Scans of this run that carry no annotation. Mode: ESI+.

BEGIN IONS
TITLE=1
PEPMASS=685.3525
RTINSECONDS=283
685.3603 30
656.3021 13
625.3199 16
624.3112 36
582.3048 27
481.2373 12
480.2357 26
438.2296 24
420.2159 43
298.1846 20
297.1845 88
280.1758 17
279.1734 58
269.1880 22
251.1774 16
213.1268 15
124.0387 100
106.0285 23
END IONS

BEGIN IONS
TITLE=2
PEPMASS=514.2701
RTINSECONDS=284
439.2361 4
438.2349 27
437.2329 100
409.2378 6
316.1978 10
315.1949 41
298.1872 4
297.1845 19
287.1995 12
279.1734 3
269.1888 11
259.1311 5
219.1011 5
201.0906 3
191.1062 8
177.0907 3
123.0808 5
105.0336 7
END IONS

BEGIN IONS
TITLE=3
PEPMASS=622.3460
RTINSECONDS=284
546.3109 17
545.3082 48
445.2581 11
397.2354 21
385.2358 25
315.1943 21
298.1874 19
297.1842 100
279.1740 28
269.1893 33
251.1786 10
241.1591 9
213.1264 10
199.1109 17
173.0957 9
161.0960 17
109.1009 44
83.0502 18
END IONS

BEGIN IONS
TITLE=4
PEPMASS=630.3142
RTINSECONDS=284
628.3176 11
595.2894 23
553.2772 13
449.2516 11
419.2189 16
389.2282 10
371.2203 11
357.2068 9
316.1989 9
315.1952 37
298.1870 20
297.1832 100
280.1763 9
279.1726 41
269.1891 31
251.1786 16
213.1281 10
105.0336 50
END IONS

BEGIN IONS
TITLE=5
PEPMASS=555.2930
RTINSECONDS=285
453.2244 100
437.2360 86
363.1800 21
345.1679 85
331.1913 46
315.1972 72
313.1770 25
309.1504 33
299.1608 35
297.1867 39
297.1440 20
295.1678 25
291.1345 20
281.1541 27
269.1487 33
255.1339 59
219.0998 22
124.0390 60
END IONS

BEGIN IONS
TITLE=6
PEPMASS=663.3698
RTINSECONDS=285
661.3076 85
584.2839 11
527.2542 13
520.2277 28
519.2402 100
481.2340 9
297.1829 22
280.1923 7
279.1709 12
269.1886 10
251.1793 8
201.0869 6
174.0953 9
173.0978 7
158.1077 6
131.0506 6
124.0365 9
105.0355 7
END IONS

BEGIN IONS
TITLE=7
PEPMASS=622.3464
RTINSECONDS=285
546.3133 21
545.3097 54
445.2565 13
397.2367 22
385.2353 29
315.1934 24
298.1870 21
297.1842 100
279.1734 29
269.1891 29
251.1774 11
241.1570 9
213.1260 11
199.1106 17
173.0957 9
161.0952 18
109.1011 42
83.0502 19
END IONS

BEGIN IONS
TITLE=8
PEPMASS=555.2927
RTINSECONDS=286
453.2276 100
437.2301 55
363.1825 22
345.1714 88
331.1879 60
327.1590 50
315.1922 50
313.1808 27
309.1467 30
299.1632 29
297.1798 40
297.1469 25
285.1802 28
269.1883 23
269.1556 38
255.1343 46
124.0383 74
97.0664 38
END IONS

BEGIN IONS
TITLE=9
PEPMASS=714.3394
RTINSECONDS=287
714.3467 41
656.3076 25
638.3058 38
637.2993 100
577.2810 17
477.2277 15
455.2417 17
435.2166 25
417.2075 17
395.2200 16
355.1882 20
313.1786 45
295.1672 70
277.1578 16
267.1733 17
105.0330 83
88.0761 41
83.0494 44
END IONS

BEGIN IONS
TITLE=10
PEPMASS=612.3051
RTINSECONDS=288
612.3138 35
570.2979 5
552.2963 10
510.2882 7
482.2957 6
422.2299 14
404.2248 5
299.2007 21
297.1855 14
281.1884 31
279.1721 10
271.2008 6
253.1925 13
225.1622 4
157.1012 5
125.0409 7
124.0389 100
106.0278 9
END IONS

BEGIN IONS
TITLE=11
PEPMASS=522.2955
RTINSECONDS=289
447.2623 5
446.2614 30
445.2579 100
385.2346 12
375.2502 5
316.1982 10
315.1943 47
298.1869 12
297.1836 54
287.2001 5
279.1607 15
269.1882 15
259.1309 6
241.1561 6
201.0900 16
175.1107 5
173.0949 10
123.0800 6
END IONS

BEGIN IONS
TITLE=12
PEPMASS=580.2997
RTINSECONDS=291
503.2608 8
461.2530 13
444.2439 27
443.2418 100
383.2200 12
373.2341 8
355.1902 9
314.1815 8
313.1782 34
296.1711 12
295.1686 57
285.1840 17
277.1439 31
267.1735 26
199.0752 7
189.0891 9
171.0793 12
123.0801 10
END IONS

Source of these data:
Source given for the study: eudicotyledons
MS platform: Maxis II q-TOF
Preparation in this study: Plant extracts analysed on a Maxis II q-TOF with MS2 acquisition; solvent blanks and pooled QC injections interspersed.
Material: stem
Study: Various plant parts
Tags: Euphorbia, LC-MS
